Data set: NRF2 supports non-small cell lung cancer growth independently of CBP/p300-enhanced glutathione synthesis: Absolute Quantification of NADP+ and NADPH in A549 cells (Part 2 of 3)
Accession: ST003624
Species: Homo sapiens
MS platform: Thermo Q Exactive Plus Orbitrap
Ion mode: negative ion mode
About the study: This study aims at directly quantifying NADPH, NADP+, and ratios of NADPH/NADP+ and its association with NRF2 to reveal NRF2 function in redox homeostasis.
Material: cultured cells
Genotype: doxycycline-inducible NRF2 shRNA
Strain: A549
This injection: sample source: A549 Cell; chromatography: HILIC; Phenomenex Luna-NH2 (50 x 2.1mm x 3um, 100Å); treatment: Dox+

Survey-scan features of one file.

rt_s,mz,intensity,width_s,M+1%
42,308.979,3.0e5,6,-
42,486.961,2.9e5,3,-
42,439.243,2.7e5,2,-
42,616.026,2.6e5,1,-
42,374.969,2.6e5,4,-
42,273.128,2.6e5,4,-
42,292.966,2.4e5,5,-
42,456.065,2.4e5,2,-
42,557.036,2.3e5,4,-
42,197.043,2.3e5,3,-
42,510.980,2.2e5,5,-
42,423.019,1.9e5,3,-
42,425.984,1.7e5,3,-
42,355.131,1.7e5,2,-
42,292.059,1.8e6,5,-
42,357.240,1.2e6,4,21
42,314.980,1.2e6,24,-
42,385.991,6.8e5,3,-
42,262.070,6.7e5,5,-
42,202.049,4.0e5,5,-
42,281.997,3.5e5,6,-
42,428.977,2.7e5,6,-
42,246.003,2.3e5,8,-
42,140.971,2.2e5,5,-
42,364.000,2.0e5,5,-
42,329.088,1.9e5,4,-
42,265.021,1.7e5,7,-
42,494.963,1.6e5,2,-
42,203.023,1.6e5,20,-
42,407.281,1.6e6,4,19
42,118.051,1.4e6,8,-
42,376.964,4.7e5,19,-
42,273.998,3.5e5,4,-
42,447.276,2.7e5,5,-
42,390.255,2.5e5,5,-
42,301.011,1.7e5,2,-
42,431.281,1.6e5,3,-
42,483.968,1.5e5,2,-
42,622.917,1.4e5,2,-
42,216.028,1.3e5,2,-
